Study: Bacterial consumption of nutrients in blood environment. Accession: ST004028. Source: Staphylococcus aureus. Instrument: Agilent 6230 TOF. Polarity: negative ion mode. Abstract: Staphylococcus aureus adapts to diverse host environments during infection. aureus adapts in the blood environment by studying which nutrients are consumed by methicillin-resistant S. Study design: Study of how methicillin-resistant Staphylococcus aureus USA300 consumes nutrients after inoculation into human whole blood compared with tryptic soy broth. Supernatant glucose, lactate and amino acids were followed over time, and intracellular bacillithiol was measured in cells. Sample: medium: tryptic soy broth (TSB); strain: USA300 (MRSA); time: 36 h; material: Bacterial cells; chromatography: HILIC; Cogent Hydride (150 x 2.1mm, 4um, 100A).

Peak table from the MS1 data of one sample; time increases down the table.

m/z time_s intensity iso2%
625.223 166 8.3e3 -
301.057 166 8.1e3 -
498.056 166 7.7e3 -
159.964 167 4.2e4 -
1158.987 167 3.2e4 18
813.210 167 2.2e4 -
272.923 167 1.1e4 -
280.919 167 7.6e3 -
665.162 167 7.6e3 -
1055.895 168 2.7e4 -
277.034 168 1.6e4 -
474.030 168 1.2e4 -
1057.934 168 1.2e4 -
143.977 168 1.1e4 -
1129.120 168 1.1e4 -
532.840 169 4.9e4 -
595.271 169 3.2e4 -
133.922 169 2.5e4 -
750.775 169 2.2e4 -
424.110 169 2.2e4 -
1031.143 169 1.2e4 -
174.946 169 7.8e3 -
933.170 169 7.3e3 -
715.230 169 6.9e3 -
1007.879 169 6.9e3 -
400.075 170 2.8e4 -
691.964 170 1.2e4 -
140.983 170 8.0e3 -
278.039 170 6.6e3 -
455.098 171 1.2e4 -
388.065 171 1.0e4 -
426.112 171 9.2e3 -
440.084 171 7.0e3 -
909.902 171 6.9e3 -
499.115 171 5.8e3 -
115.920 172 4.9e4 -
395.058 172 2.0e4 -
173.009 172 1.5e4 -
130.927 172 1.4e4 -
495.089 172 1.1e4 -
376.052 172 8.0e3 -
593.988 172 7.3e3 -
256.092 173 5.2e4 -
370.041 173 4.3e4 -
385.133 173 1.8e4 -
312.059 173 1.3e4 -
1037.989 173 7.5e3 -
709.243 174 1.8e4 -
113.934 174 1.1e4 -
772.758 174 9.3e3 -
84.976 174 6.7e3 -
296.058 174 6.0e3 -
292.069 175 4.5e4 -
765.210 175 4.2e4 -
132.866 175 3.4e4 -
142.927 175 2.9e4 -
216.927 175 2.7e4 -
885.169 175 2.3e4 -
294.065 175 1.9e4 -
485.122 175 1.5e4 -
83.975 175 1.5e4 -
455.103 175 1.4e4 -
442.086 175 1.3e4 -
554.178 175 1.2e4 -
308.063 175 1.1e4 -
240.991 175 1.0e4 -
124.992 175 7.9e3 -
232.938 175 7.9e3 -
570.154 175 7.5e3 -
870.734 175 7.0e3 -
406.078 175 7.0e3 -
568.264 175 6.7e3 -
652.799 176 2.5e4 -
246.064 176 2.5e4 -
257.094 176 7.5e3 -
338.075 176 6.6e3 -
278.042 176 6.0e3 -
114.932 177 4.5e4 -
231.930 177 2.1e4 -
674.781 177 1.1e4 -
248.055 177 9.3e3 -
683.209 177 7.2e3 -
1103.108 177 7.2e3 -
434.863 178 2.9e4 -
787.193 178 2.6e4 -
611.264 178 2.5e4 -
184.985 178 2.5e4 -
146.922 178 2.3e4 -
554.822 178 2.0e4 -
279.048 178 1.9e4 -
1005.127 178 1.2e4 -
907.149 178 1.1e4 -
141.923 178 1.0e4 -
515.132 178 9.3e3 -
295.058 178 8.4e3 -
199.001 178 8.0e3 -
284.914 178 7.4e3 -
737.239 178 7.2e3 -
1125.088 178 6.4e3 -
610.200 178 5.7e3 -
